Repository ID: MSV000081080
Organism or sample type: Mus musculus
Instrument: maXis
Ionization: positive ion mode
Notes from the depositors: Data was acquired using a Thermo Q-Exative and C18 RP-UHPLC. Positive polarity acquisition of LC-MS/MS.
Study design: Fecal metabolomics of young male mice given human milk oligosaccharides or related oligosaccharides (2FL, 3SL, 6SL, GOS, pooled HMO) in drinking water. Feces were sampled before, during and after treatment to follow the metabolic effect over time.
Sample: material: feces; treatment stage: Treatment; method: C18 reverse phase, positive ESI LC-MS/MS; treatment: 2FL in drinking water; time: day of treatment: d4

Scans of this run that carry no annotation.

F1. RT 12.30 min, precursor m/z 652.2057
<mz>652.202 649.376 589.414 493.339 489.004 471.077 467.812 432.271 431.292 430.277 410.764 406.925 395.260 367.883 316.194 226.953 221.009 159.050</mz>
<intensity>100 11 11 10 13 10 10 9 10 11 10 10 10 11 9 10 20 10</intensity>

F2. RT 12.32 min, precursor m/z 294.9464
<mz>247.977 229.960 227.037 215.088 211.952 207.767 168.088 158.970 135.970 133.981 126.971 119.962 117.963 115.967 97.954 93.072 78.933 76.935</mz>
<intensity>21 19 10 12 18 11 12 14 11 21 10 12 53 100 10 13 15 15</intensity>

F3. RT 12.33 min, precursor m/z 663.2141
<mz>663.214 661.444 643.941 591.399 576.440 555.364 554.896 554.385 548.365 523.458 509.346 452.292 444.802 438.292 406.953 396.280 371.246 217.087</mz>
<intensity>100 5 5 5 6 7 5 8 6 5 5 5 6 5 6 5 11 6</intensity>

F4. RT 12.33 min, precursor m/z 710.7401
<mz>710.743 696.467 681.123 675.206 674.723 674.459 652.231 628.418 620.430 591.902 504.025 479.320 424.778 387.904 373.237 359.739 343.225 135.038</mz>
<intensity>100 12 11 11 12 17 11 16 12 16 15 13 11 12 15 11 11 11</intensity>

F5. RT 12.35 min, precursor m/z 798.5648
<mz>798.566 779.270 778.874 721.506 692.990 641.938 583.399 583.336 547.867 525.859 451.306 432.803 367.272 321.214 243.162 226.958 197.098 186.138</mz>
<intensity>100 9 16 12 11 13 9 10 10 16 9 9 9 10 9 22 10 12</intensity>

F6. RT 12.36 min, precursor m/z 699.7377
<mz>699.735 696.728 685.995 685.001 663.963 662.957 644.605 577.914 571.727 563.382 505.326 504.326 407.284 378.257 373.235 201.131 158.969 133.090</mz>
<intensity>100 43 25 27 24 22 21 24 22 23 40 38 26 26 23 22 28 26</intensity>

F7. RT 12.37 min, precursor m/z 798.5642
<mz>798.567 796.719 723.499 710.733 496.354 489.838 480.306 447.303 438.791 431.814 409.772 409.271 402.775 402.257 379.239 295.940 179.116 117.093</mz>
<intensity>100 5 8 5 5 5 5 5 5 5 6 5 5 9 5 5 5 5</intensity>

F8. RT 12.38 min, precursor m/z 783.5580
<mz>783.551 779.894 779.457 765.418 765.297 764.543 764.214 749.535 732.747 711.216 641.446 554.376 525.369 467.315 438.806 438.303 205.015 197.047</mz>
<intensity>100 6 6 6 7 18 7 6 7 6 10 7 6 9 6 10 6 6</intensity>

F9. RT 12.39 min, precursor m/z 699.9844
<mz>699.984 697.429 696.725 695.956 685.211 681.733 663.963 663.804 569.384 562.371 517.331 496.345 455.293 431.284 407.268 166.090 158.965 133.091</mz>
<intensity>100 16 13 14 14 16 14 15 19 17 16 17 17 16 14 13 23 13</intensity>

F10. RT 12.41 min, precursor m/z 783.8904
<mz>783.889 780.204 764.775 764.539 764.203 747.002 680.711 620.418 613.451 496.347 467.316 447.335 409.792 380.254 343.257 322.217 264.210 209.146</mz>
<intensity>100 4 4 17 7 5 5 4 4 6 7 4 5 6 5 7 5 4</intensity>

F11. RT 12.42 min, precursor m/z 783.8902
<mz>783.889 765.215 764.877 764.542 764.210 728.512 679.471 641.972 583.410 496.339 438.798 438.297 409.281 389.260 380.748 380.253 244.170 157.110</mz>
<intensity>100 3 3 4 3 4 3 3 3 3 3 4 3 3 3 3 3 3</intensity>

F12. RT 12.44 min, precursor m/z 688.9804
<mz>688.974 678.150 674.711 652.702 651.994 650.437 628.439 598.417 585.763 460.324 459.808 455.173 432.790 388.252 325.219 295.796 255.167 195.146</mz>
<intensity>100 10 14 14 13 11 11 11 12 13 12 12 11 13 10 10 11 11</intensity>

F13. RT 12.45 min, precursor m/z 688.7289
<mz>688.725 686.809 686.590 685.483 685.257 519.349 512.323 487.321 482.339 455.310 436.293 416.938 409.265 405.257 321.072 230.155 206.147 173.106</mz>
<intensity>100 12 12 21 12 11 11 13 12 11 12 12 11 11 12 11 11 11</intensity>

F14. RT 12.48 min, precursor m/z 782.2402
<mz>778.898 699.496 679.474 583.414 525.863 525.367 496.342 487.826 467.824 467.316 438.297 409.272 389.274 351.235 342.729 186.131 157.106 117.092</mz>
<intensity>49 44 44 42 80 65 67 49 50 63 100 68 55 48 45 46 60 47</intensity>

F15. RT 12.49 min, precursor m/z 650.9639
<mz>647.477 637.113 582.403 576.344 571.400 526.696 518.345 496.337 467.807 467.319 438.289 416.135 410.267 243.066 163.004 158.098 157.103 108.087</mz>
<intensity>72 62 64 68 63 68 86 100 64 69 64 64 98 64 62 82 62 70</intensity>

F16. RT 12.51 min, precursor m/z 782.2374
<mz>779.330 778.545 679.476 612.417 563.393 555.385 554.388 525.859 467.812 467.326 447.304 438.301 373.254 351.742 342.227 215.152 209.149 117.093</mz>
<intensity>49 47 78 54 79 58 59 89 98 71 100 70 58 63 59 64 47 68</intensity>

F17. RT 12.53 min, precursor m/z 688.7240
<mz>688.728 687.027 677.794 652.706 652.203 642.454 639.407 617.514 605.422 553.287 540.360 502.350 482.841 466.182 427.156 420.864 389.258 209.135</mz>
<intensity>100 9 8 8 14 11 9 9 8 9 12 8 9 9 8 9 8 9</intensity>

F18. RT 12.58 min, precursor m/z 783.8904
<mz>783.891 768.610 737.515 612.929 612.423 563.391 554.382 525.361 496.338 468.325 467.321 447.296 438.800 438.294 409.778 409.275 175.136 117.093</mz>
<intensity>100 1 2 2 2 2 2 1 3 1 4 3 2 2 2 2 2 2</intensity>

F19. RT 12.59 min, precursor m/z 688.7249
<mz>688.726 685.760 681.591 570.887 563.394 555.365 525.365 513.691 506.337 489.323 467.327 450.967 439.770 431.278 403.270 389.257 380.246 231.161</mz>
<intensity>100 9 10 15 9 10 12 9 8 9 10 9 8 10 8 9 11 8</intensity>

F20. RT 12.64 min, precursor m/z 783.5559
<mz>783.555 737.508 554.883 554.376 525.866 525.361 505.345 496.840 496.339 495.330 467.323 466.307 438.790 438.297 409.272 380.750 380.260 157.127</mz>
<intensity>100 3 3 5 4 3 3 4 3 3 3 3 3 5 4 3 7 3</intensity>

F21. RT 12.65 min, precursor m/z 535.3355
<mz>535.336 533.404 488.317 466.165 403.067 369.221 353.173 348.169 328.059 325.215 301.220 291.969 213.037 193.009 162.999 159.973 153.998 146.034</mz>
<intensity>100 14 12 11 10 10 10 12 10 13 13 12 10 11 11 10 10 11</intensity>

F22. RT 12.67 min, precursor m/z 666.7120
<mz>666.711 663.936 663.722 662.144 641.715 583.393 562.900 465.327 446.302 429.076 427.171 361.031 352.727 343.230 306.194 287.178 158.967 90.978</mz>
<intensity>100 39 57 50 38 39 42 43 41 38 44 37 38 38 38 42 49 48</intensity>

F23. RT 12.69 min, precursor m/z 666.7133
<mz>666.712 663.229 653.136 532.371 525.367 507.325 490.845 487.328 474.979 467.814 409.763 409.276 388.258 383.248 256.063 214.132 186.127 137.113</mz>
<intensity>100 14 12 21 15 11 12 16 12 11 11 12 13 11 17 12 12 15</intensity>

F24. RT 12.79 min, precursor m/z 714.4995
<mz>714.494 712.451 686.797 677.967 677.710 627.558 621.918 609.758 602.075 555.361 518.342 407.264 387.256 381.736 377.901 374.243 366.731 158.972</mz>
<intensity>100 21 18 26 23 17 17 17 15 16 19 15 15 16 18 19 15 19</intensity>

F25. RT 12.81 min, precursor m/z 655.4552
<mz>655.457 593.401 583.899 555.389 511.346 508.326 496.841 475.830 460.815 447.309 380.766 380.250 351.889 347.291 325.214 253.205 184.893 115.076</mz>
<intensity>100 35 37 36 36 35 48 43 38 45 48 40 37 35 36 52 38 42</intensity>

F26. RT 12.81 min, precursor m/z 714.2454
<mz>714.248 712.453 711.437 677.734 656.057 654.113 631.199 585.100 570.383 535.611 499.338 482.374 467.303 441.198 327.238 288.204 219.141 83.995</mz>
<intensity>100 15 22 21 16 16 15 16 15 15 18 16 16 15 17 19 16 16</intensity>

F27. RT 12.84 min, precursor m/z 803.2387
<mz>803.237 799.629 798.264 795.563 783.900 783.616 761.750 612.925 554.243 525.360 496.847 438.279 409.294 399.253 301.058 255.069 216.159 186.132</mz>
<intensity>100 10 9 11 12 9 8 13 8 8 8 9 7 7 7 8 7 7</intensity>

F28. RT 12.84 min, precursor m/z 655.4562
<mz>655.460 653.401 652.936 652.713 652.169 649.932 648.078 598.415 565.055 518.375 467.822 409.772 380.243 371.211 311.881 255.110 182.901 157.115</mz>
<intensity>100 28 25 25 34 25 43 31 31 37 26 27 34 29 27 29 28 26</intensity>

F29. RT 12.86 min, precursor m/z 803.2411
<mz>803.241 784.212 783.575 777.341 761.784 737.537 703.225 621.427 613.029 612.419 554.390 545.893 496.332 467.322 380.252 379.252 226.958 99.085</mz>
<intensity>100 11 9 7 7 6 7 7 7 9 6 7 8 7 9 6 8 15</intensity>

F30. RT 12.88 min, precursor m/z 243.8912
<mz>242.291 210.894 187.227 187.037 186.226 185.218 184.211 174.107 160.120 143.170 142.162 130.955 128.151 126.972 124.088 115.972 100.112 76.933</mz>
<intensity>43 10 19 10 27 10 48 12 11 10 100 10 13 13 12 10 35 15</intensity>
